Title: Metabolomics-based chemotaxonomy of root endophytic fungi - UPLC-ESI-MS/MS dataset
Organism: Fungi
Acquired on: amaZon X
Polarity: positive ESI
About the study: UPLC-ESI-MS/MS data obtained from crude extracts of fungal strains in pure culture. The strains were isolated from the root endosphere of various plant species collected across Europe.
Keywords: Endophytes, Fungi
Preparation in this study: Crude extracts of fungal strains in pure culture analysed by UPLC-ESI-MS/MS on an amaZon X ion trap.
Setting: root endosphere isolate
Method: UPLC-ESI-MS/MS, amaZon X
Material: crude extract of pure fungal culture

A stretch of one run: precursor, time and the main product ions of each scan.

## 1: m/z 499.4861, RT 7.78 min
mz[159.1419] = 5
mz[189.0384] = 4
mz[191.1196] = 4
mz[203.0688] = 7
mz[207.1279] = 4
mz[235.1120] = 100
mz[236.1170] = 13
mz[247.0796] = 5
mz[265.0905] = 7
mz[453.1887] = 16
mz[454.1837] = 6
mz[455.1926] = 5
mz[481.1685] = 27
mz[482.1796] = 10

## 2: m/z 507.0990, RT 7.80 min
mz[245.1558] = 24
mz[283.2040] = 17
mz[284.1841] = 11
mz[285.1662] = 13
mz[295.1523] = 10
mz[337.2024] = 16
mz[407.2733] = 100
mz[408.2715] = 37
mz[409.2800] = 28
mz[425.2332] = 29
mz[426.2821] = 9
mz[427.2683] = 11
mz[488.2439] = 16
mz[489.1757] = 11

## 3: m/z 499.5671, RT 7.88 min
mz[203.0795] = 13
mz[235.1124] = 72
mz[265.1104] = 17
mz[285.1739] = 14
mz[403.1884] = 11
mz[419.2005] = 18
mz[421.2452] = 18
mz[453.1625] = 100
mz[454.1650] = 37
mz[455.2262] = 27
mz[463.1631] = 11
mz[481.1495] = 87
mz[482.1909] = 20
mz[483.2173] = 16

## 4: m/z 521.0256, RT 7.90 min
mz[251.1465] = 15
mz[257.1436] = 33
mz[281.1060] = 16
mz[287.0332] = 100
mz[299.1600] = 12
mz[421.1945] = 21
mz[423.1331] = 15
mz[477.1498] = 51
mz[478.1921] = 13
mz[491.1515] = 48
mz[501.1951] = 31
mz[502.1812] = 30
mz[503.1778] = 59
mz[504.2209] = 22

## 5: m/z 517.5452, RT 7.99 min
mz[251.1370] = 21
mz[395.0515] = 26
mz[419.1839] = 21
mz[420.2245] = 11
mz[437.1914] = 18
mz[454.3072] = 16
mz[471.1869] = 24
mz[472.0450] = 82
mz[473.0807] = 20
mz[489.1487] = 100
mz[490.1392] = 29
mz[498.1985] = 35
mz[499.1161] = 50
mz[500.1380] = 22

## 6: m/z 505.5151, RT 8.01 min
mz[273.0489] = 13
mz[284.1622] = 14
mz[285.1694] = 41
mz[286.1393] = 13
mz[406.2414] = 16
mz[407.2505] = 64
mz[408.2033] = 20
mz[425.2471] = 100
mz[426.2479] = 24
mz[471.1928] = 17
mz[486.1996] = 34
mz[487.2223] = 49
mz[488.1960] = 39
mz[489.1799] = 69

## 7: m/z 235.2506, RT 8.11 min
mz[131.1472] = 12
mz[147.1039] = 19
mz[157.1512] = 17
mz[159.1450] = 81
mz[175.1056] = 33
mz[176.1422] = 29
mz[185.0731] = 11
mz[189.1135] = 62
mz[190.1319] = 9
mz[191.1574] = 100
mz[192.1470] = 13
mz[203.0825] = 55
mz[207.0981] = 34
mz[217.1140] = 22

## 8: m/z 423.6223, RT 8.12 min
mz[207.0662] = 16
mz[245.1775] = 12
mz[283.1134] = 12
mz[335.1660] = 25
mz[347.2097] = 17
mz[353.1979] = 13
mz[369.1655] = 16
mz[379.1668] = 17
mz[387.0932] = 11
mz[389.2170] = 14
mz[395.1860] = 15
mz[405.2206] = 100
mz[406.1783] = 23
mz[407.2332] = 81

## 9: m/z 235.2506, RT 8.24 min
mz[131.1605] = 24
mz[157.1552] = 35
mz[159.1757] = 100
mz[161.1615] = 15
mz[175.1619] = 58
mz[176.1327] = 39
mz[179.1418] = 19
mz[185.1346] = 47
mz[189.1422] = 94
mz[191.1360] = 96
mz[193.1146] = 18
mz[203.0894] = 67
mz[207.1574] = 34
mz[217.0994] = 24

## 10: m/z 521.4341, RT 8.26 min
mz[234.1150] = 14
mz[235.1490] = 8
mz[257.0566] = 62
mz[258.0456] = 14
mz[287.0737] = 100
mz[288.0570] = 14
mz[402.0586] = 20
mz[402.6863] = 17
mz[403.1262] = 12
mz[477.0944] = 21
mz[502.1476] = 8
mz[503.1394] = 14
mz[504.2152] = 14
mz[505.2043] = 9

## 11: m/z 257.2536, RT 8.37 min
mz[145.0841] = 78
mz[149.1471] = 26
mz[211.1425] = 10
mz[221.9651] = 84
mz[239.1739] = 100
mz[249.9907] = 90

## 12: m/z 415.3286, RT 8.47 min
mz[117.0499] = 4
mz[119.1153] = 100
mz[120.1156] = 8
mz[127.0448] = 7
mz[133.1298] = 10
mz[145.0337] = 4
mz[151.0110] = 3
mz[218.0744] = 3
mz[259.0154] = 5
mz[277.0854] = 7
mz[279.0640] = 6
mz[295.0393] = 41
mz[296.2081] = 4
mz[397.1639] = 16
